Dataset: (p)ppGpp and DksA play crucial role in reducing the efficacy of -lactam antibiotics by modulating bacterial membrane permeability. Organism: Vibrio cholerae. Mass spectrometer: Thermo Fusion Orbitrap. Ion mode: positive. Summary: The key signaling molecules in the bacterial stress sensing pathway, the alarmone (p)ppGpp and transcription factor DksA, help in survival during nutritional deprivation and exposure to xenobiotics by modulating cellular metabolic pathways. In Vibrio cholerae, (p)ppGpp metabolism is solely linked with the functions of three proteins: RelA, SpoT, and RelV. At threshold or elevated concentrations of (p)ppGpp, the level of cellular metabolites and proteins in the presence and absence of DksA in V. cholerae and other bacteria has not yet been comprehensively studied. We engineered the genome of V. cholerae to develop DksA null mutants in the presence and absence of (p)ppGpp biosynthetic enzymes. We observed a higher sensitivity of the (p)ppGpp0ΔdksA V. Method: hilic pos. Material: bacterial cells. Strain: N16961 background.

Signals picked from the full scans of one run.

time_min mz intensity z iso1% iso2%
0.13 192.175 6.7e3 - - -
0.13 928.352 5.7e3 - - -
0.16 674.406 5.5e3 - - -
0.22 115.050 6.9e3 - - -
0.22 137.107 5.5e3 - - -
0.25 522.598 7.9e3 - - -
0.34 135.102 6.5e4 - - -
0.34 971.172 8.2e3 - - -
0.34 189.890 6.4e3 - - -
0.34 111.055 5.9e3 - - -
0.37 267.172 7.0e3 - - -
0.37 467.168 6.6e3 - - -
0.37 473.265 6.2e3 - - -
0.40 446.591 5.8e3 - - -
0.40 706.354 5.2e3 - - -
0.43 768.307 6.3e3 - - -
0.49 181.028 5.4e4 1 10 -
0.49 992.102 7.6e3 - - -
0.49 376.260 5.7e3 - - -
0.49 142.035 5.6e3 - - -
0.49 978.125 5.4e3 - - -
0.52 409.272 6.7e3 - - -
0.52 137.046 5.5e3 - - -
0.52 232.103 5.3e3 - - -
0.55 144.138 6.2e3 - - -
0.55 189.890 5.7e3 - - -
0.58 72.081 7.0e3 - - -
0.58 264.253 6.8e3 - - -
0.58 221.138 5.9e3 - - -
0.58 139.050 5.3e3 - - -
0.61 88.076 6.1e4 - - -
0.61 427.378 5.8e3 - - -
0.61 976.128 5.7e3 - - -
0.63 293.175 6.7e3 - - -
0.63 479.627 6.0e3 - - -
0.63 102.034 5.8e3 - - -
0.63 293.196 5.5e3 - - -
0.63 224.793 5.5e3 - - -
0.63 839.604 5.4e3 - - -
0.66 115.095 6.4e4 - - -
0.66 133.086 6.4e3 - - -
0.66 773.858 5.9e3 - - -
0.66 289.237 5.5e3 - - -
0.69 184.181 6.2e3 - - -
0.69 139.075 5.6e3 - - -
0.69 894.407 5.2e3 - - -
0.72 511.194 6.4e3 - - -
0.72 200.184 5.9e3 - - -
0.72 84.045 5.4e3 - - -
0.75 131.082 6.9e3 - - -
0.75 228.813 5.6e3 - - -
0.75 844.635 5.3e3 - - -
0.78 99.117 5.7e3 - - -
0.78 331.762 5.5e3 - - -
0.81 433.242 5.9e3 - - -
0.90 488.325 6.5e4 - - -
0.90 583.306 5.2e4 - - -
0.90 652.492 2.8e4 - - -
0.90 357.240 2.7e4 - - -
0.90 408.368 2.4e4 - - -
0.90 780.538 1.4e4 - - -
0.93 481.223 6.6e4 - - -
0.93 424.363 5.7e4 - - -
0.93 813.504 4.0e4 - - -
0.93 708.517 3.9e4 - - -
0.93 406.234 3.8e4 - - -
0.96 603.535 6.5e4 - - -
0.96 311.258 5.7e4 - - -
0.96 750.528 5.5e4 - - -
0.96 706.502 5.0e4 - - -
0.96 777.539 4.8e4 1 22 -
0.96 762.527 4.2e4 - - -
0.96 732.518 2.3e4 - - -
0.99 733.442 7.1e4 1 48 -
0.99 495.441 6.7e4 - - -
0.99 731.426 5.0e4 - - -
0.99 709.484 2.1e4 - - -
1.02 683.464 3.4e4 - - -
1.02 701.410 3.0e4 1 47 -
1.02 798.417 1.6e4 - - -
1.05 596.598 6.4e4 - - -
1.05 430.210 5.8e4 - - -
1.05 624.628 2.0e4 - - -
1.08 391.223 7.3e4 - - -
1.08 350.326 6.7e4 - - -
1.08 636.460 6.6e4 - - -
1.08 499.269 6.5e4 - - -
1.08 393.367 5.3e4 - - -
1.11 380.337 7.2e4 - - -
1.11 395.365 6.4e4 - - -
1.11 105.070 5.9e4 - - -
1.11 353.196 5.9e4 - - -
1.11 263.128 5.3e4 - - -
1.11 147.065 5.2e4 - - -
1.11 103.054 4.2e4 - - -
1.11 359.315 3.3e4 - - -
1.11 110.629 3.0e4 - - -
1.14 412.973 7.3e4 - - -
1.14 517.279 7.2e4 - - -
1.14 688.520 7.2e4 - - -
1.14 414.713 6.5e4 - - -
1.14 528.295 6.4e4 - - -
1.14 105.900 6.0e4 - - -
1.14 91.054 4.8e4 - - -
1.14 117.070 3.9e4 - - -
1.14 108.184 3.8e4 - - -
1.14 453.047 2.7e4 - - -
1.14 298.274 2.0e4 - - -
1.14 98.984 1.0e4 - - -
1.17 746.562 6.3e4 - - -
1.17 339.289 5.7e4 - - -
1.17 551.144 5.5e4 - - -
1.17 178.123 5.4e4 - - -
1.17 659.481 4.6e4 - - -
1.17 297.133 4.4e4 - - -
1.17 288.253 4.3e4 - - -
1.17 681.997 4.0e4 - - -
1.17 443.278 3.8e4 - - -
1.17 623.453 3.8e4 - - -
1.17 492.364 3.8e4 - - -
1.17 471.306 3.2e4 - - -
1.20 431.207 5.9e4 - - -
1.20 429.191 5.2e4 - - -
1.20 459.249 4.2e4 - - -
1.20 416.337 1.3e4 - - -
1.23 447.201 6.4e4 - - -
1.23 447.251 6.1e4 - - -
1.23 139.915 5.3e4 - - -
1.23 500.298 4.4e4 - - -
1.23 464.228 3.3e4 - - -
1.23 309.227 2.6e4 - - -
1.23 123.080 2.4e4 - - -
1.23 505.254 1.4e4 - - -
1.26 114.893 5.7e4 - - -
1.26 345.131 4.7e4 - - -
1.26 505.313 2.9e4 - - -
1.26 244.191 2.6e4 - - -
1.26 730.380 1.6e4 - - -
1.26 115.075 1.2e4 - - -
1.26 430.243 8.3e3 - - -
1.29 529.384 5.8e4 - - -
1.29 774.528 4.5e4 1 47 -
1.29 403.173 3.6e4 - - -
1.29 231.099 3.1e4 - - -
1.29 698.499 2.0e4 - - -
1.32 704.523 6.5e4 - - -
1.32 670.468 5.6e4 1 52 -
1.32 712.489 3.6e4 1 46 -
1.35 549.488 5.4e4 1 37 -
1.35 174.149 3.4e4 - - -
1.35 710.473 3.4e4 - - -
1.35 547.472 3.4e4 - - -
1.35 388.342 3.2e4 - - -
1.35 608.391 2.7e4 - - -
1.35 608.429 2.6e4 - - -
1.35 606.374 1.8e4 - - -
1.37 334.295 7.2e4 - - -
1.37 583.256 5.9e4 - - -
1.37 314.342 5.9e4 - - -
1.37 523.332 5.8e4 - - -
1.37 342.373 5.6e4 - - -
1.37 468.309 5.3e4 - - -
1.37 585.375 5.3e4 - - -
1.37 680.486 5.3e4 1 42 -
1.37 242.284 4.7e4 - - -
1.37 344.255 4.1e4 - - -
1.37 457.400 4.1e4 - - -
1.37 346.223 4.0e4 - - -
1.37 300.290 4.0e4 - - -
1.37 260.259 3.4e4 - - -
1.37 285.242 3.0e4 - - -
1.37 428.277 2.3e4 - - -
1.37 842.495 2.3e4 - - -
1.37 746.497 2.0e4 - - -
1.37 318.191 2.0e4 - - -
1.37 702.448 1.6e4 - - -
1.37 344.207 1.6e4 - - -
1.37 100.076 1.3e4 - - -
1.37 226.180 1.3e4 - - -
1.37 276.253 1.2e4 - - -
1.40 464.217 7.3e4 - - -
1.40 390.358 6.8e4 - - -
1.40 528.189 6.8e4 - - -
1.40 476.275 6.7e4 - - -
1.40 344.228 6.5e4 - - -
1.40 384.288 6.2e4 - - -
1.40 466.293 5.9e4 - - -
1.40 432.280 5.7e4 - - -
1.40 388.254 5.6e4 - - -
1.40 300.202 5.6e4 - - -
1.40 476.307 5.5e4 - - -
1.40 412.319 4.8e4 - - -
1.40 468.272 3.8e4 - - -
1.40 520.333 3.8e4 - - -
1.40 273.071 3.5e4 - - -
1.40 564.359 3.1e4 - - -
1.40 393.240 2.7e4 - - -
1.40 514.231 2.4e4 - - -
1.40 256.263 2.2e4 - - -
1.40 284.295 1.4e4 - - -
1.40 282.279 1.2e4 - - -
1.43 234.917 6.7e4 - - -
1.43 556.220 6.5e4 - - -
1.43 218.943 3.1e4 - - -
1.43 236.915 1.9e4 - - -
1.43 283.175 1.3e4 - - -
1.46 181.028 7.2e4 - - -
1.46 233.079 4.5e4 - - -
1.46 239.149 3.7e4 - - -
1.46 277.105 3.4e4 - - -
1.46 165.051 2.4e4 - - -
1.46 215.223 1.8e4 - - -
1.46 194.118 1.7e4 - - -
1.46 340.260 8.5e3 - - -
1.49 195.123 5.2e4 - - -
1.49 313.214 3.2e4 - - -
1.49 262.238 3.0e4 - - -
1.49 158.013 2.0e4 - - -
1.49 256.176 1.7e4 - - -
1.49 138.091 1.6e4 - - -
1.49 398.644 1.4e4 - - -
1.49 94.930 1.2e4 - - -
1.49 169.037 1.1e4 - - -
1.49 304.743 9.1e3 - - -
1.49 280.140 8.9e3 - - -
1.49 200.023 8.7e3 - - -
1.49 187.126 6.9e3 - - -
1.49 298.726 5.8e3 - - -
1.52 320.717 4.2e4 - - -
1.52 410.623 4.1e4 - - -
1.52 394.649 3.6e4 - - -
1.52 412.621 3.2e4 - - -
1.52 486.553 2.8e4 - - -
1.52 318.720 2.8e4 - - -
1.52 316.223 2.7e4 - - -
1.52 468.582 2.6e4 - - -
1.52 322.714 2.5e4 - - -
1.52 421.317 2.1e4 - - -
1.52 408.626 2.1e4 - - -
1.52 330.239 1.7e4 - - -
1.52 472.576 1.6e4 - - -
1.52 176.875 1.4e4 - - -
1.52 452.608 1.2e4 - - -
1.52 562.483 1.1e4 - - -
1.52 134.081 9.2e3 - - -
1.52 526.540 8.6e3 - - -
1.52 495.601 8.2e3 - - -
1.52 172.851 8.1e3 - - -
1.52 636.416 7.7e3 - - -
1.52 789.468 7.4e3 - - -
1.52 456.603 7.4e3 - - -
1.52 792.434 5.3e3 - - -
1.55 336.691 7.0e4 - - -
1.55 138.938 3.7e4 - - -
1.55 246.784 2.9e4 - - -
1.55 244.787 2.8e4 - - -
1.55 297.133 2.7e4 - - -
1.55 116.891 1.9e4 - - -
1.55 271.131 1.9e4 - - -
1.55 120.966 1.9e4 - - -
1.55 151.097 1.8e4 - - -
1.55 164.935 1.6e4 - - -
1.55 488.550 1.5e4 - - -
1.55 558.488 1.5e4 - - -
1.55 449.349 1.5e4 - - -
1.55 634.418 1.0e4 - - -
1.55 421.668 1.0e4 - - -
1.55 511.575 9.8e3 - - -
1.55 271.806 8.4e3 - - -
1.55 423.666 8.1e3 - - -
1.55 284.805 7.8e3 - - -
1.55 168.123 7.7e3 - - -
1.55 616.447 7.3e3 - - -
1.55 453.344 7.1e3 - - -
1.55 903.429 6.3e3 - - -
1.55 416.615 6.0e3 - - -
1.55 929.314 5.6e3 - - -
1.55 354.179 5.5e3 - - -
1.55 159.113 5.3e3 - - -
1.58 123.055 6.9e4 - - -
1.58 260.761 6.7e4 - - -
1.58 114.894 5.4e4 - - -
1.58 122.925 3.3e4 - - -
1.58 189.052 2.8e4 - - -
1.58 484.556 2.7e4 - - -
1.58 96.922 2.3e4 - - -
1.58 363.710 1.7e4 - - -
1.58 544.512 1.6e4 - - -
1.58 542.514 1.5e4 - - -
1.58 546.509 1.4e4 - - -
1.58 248.781 1.2e4 - - -
1.58 721.506 1.1e4 - - -
1.58 482.559 1.0e4 - - -
1.58 215.845 9.1e3 - - -
1.58 528.538 8.7e3 - - -
1.58 324.711 8.7e3 - - -
1.58 620.442 7.8e3 - - -
1.58 571.531 7.5e3 - - -
1.58 513.572 7.4e3 - - -
1.58 632.421 7.2e3 - - -
1.58 497.599 7.1e3 - - -
1.58 435.645 6.7e3 - - -
1.58 883.460 6.0e3 - - -
1.58 314.217 5.8e3 - - -
1.58 537.166 5.7e3 - - -
1.58 124.923 5.4e3 - - -
1.61 264.755 3.2e4 - - -
1.61 396.647 2.8e4 - - -
1.61 188.825 2.2e4 - - -
1.61 340.686 1.7e4 - - -
1.61 437.642 1.4e4 - - -
1.61 361.712 1.4e4 - - -
1.61 378.675 1.4e4 - - -
1.61 345.739 9.4e3 - - -
1.61 266.753 9.1e3 - - -
1.61 512.504 8.9e3 - - -
1.61 251.949 8.2e3 - - -
1.61 490.548 6.8e3 - - -
1.61 600.473 6.5e3 - - -
1.61 286.803 6.3e3 - - -
1.61 910.381 6.1e3 - - -
1.61 540.517 5.9e3 - - -
1.61 200.184 5.5e3 - - -
1.64 262.758 7.3e4 - - -
1.64 334.693 4.6e4 - - -
1.64 338.688 4.5e4 - - -
1.64 69.045 2.9e4 - - -
1.64 287.780 2.3e4 - - -
1.64 213.847 1.7e4 - - -
1.64 560.486 1.7e4 - - -
1.64 401.382 1.6e4 - - -
1.64 289.141 1.2e4 - - -
1.64 618.444 1.1e4 - - -
1.64 430.243 8.4e3 - - -
1.64 694.374 7.6e3 - - -
1.64 302.746 6.8e3 - - -
1.64 564.481 6.5e3 - - -
1.64 474.574 6.4e3 - - -
1.64 436.254 6.1e3 - - -
1.64 884.496 5.6e3 - - -
1.67 139.915 2.8e4 - - -
1.67 470.579 2.4e4 - - -
1.67 392.652 1.9e4 - - -
1.67 289.777 1.7e4 - - -
1.67 414.618 1.7e4 - - -
1.67 365.707 1.3e4 - - -
1.67 454.605 1.2e4 - - -
1.67 347.736 1.2e4 - - -
1.67 170.854 9.3e3 - - -
1.67 297.240 8.8e3 - - -
1.67 906.386 8.1e3 - - -
1.67 98.060 6.2e3 - - -
1.67 172.153 5.5e3 - - -
1.70 186.828 3.3e4 - - -
1.70 176.038 1.3e4 - - -
1.70 466.585 1.2e4 - - -
1.70 380.672 1.1e4 - - -
1.70 882.499 9.2e3 - - -
1.70 880.502 9.0e3 - - -
1.70 108.056 5.6e3 - - -
1.73 192.159 3.2e4 - - -
1.73 840.640 2.8e4 - - -
1.73 815.717 2.7e4 - - -
1.73 819.711 2.7e4 - - -
1.73 838.643 2.0e4 - - -
1.73 859.573 1.7e4 - - -
1.73 843.599 1.7e4 - - -
1.73 861.570 1.7e4 - - -
1.73 302.369 1.6e4 - - -
1.73 821.708 1.6e4 - - -
1.73 842.638 1.6e4 - - -
1.73 824.666 1.6e4 - - -
1.73 390.358 1.5e4 - - -
1.73 836.646 1.5e4 - - -
1.73 822.669 1.4e4 - - -
1.73 302.239 1.4e4 - - -
1.73 857.576 1.2e4 - - -
1.73 384.288 1.2e4 - - -
1.73 845.596 1.1e4 - - -
1.73 820.672 1.1e4 - - -
1.73 534.291 1.0e4 - - -
1.73 202.180 1.0e4 - - -
1.73 328.321 9.7e3 - - -
1.73 901.432 8.6e3 - - -
1.73 269.100 7.6e3 - - -
1.73 834.648 6.6e3 - - -
1.73 480.281 6.4e3 - - -
1.76 773.858 6.9e4 - - -
1.76 342.373 5.6e4 1 27 -
1.76 288.290 5.5e4 - - -
1.76 798.782 4.5e4 - - -
1.76 796.784 4.2e4 - - -
1.76 779.849 3.9e4 - - -
1.76 771.861 3.3e4 - - -
1.76 794.787 3.3e4 - - -
1.76 817.714 3.2e4 - - -
1.76 760.917 2.8e4 - - -
1.76 781.847 2.2e4 - - -
1.76 738.952 2.1e4 - - -
1.76 740.949 1.8e4 - - -
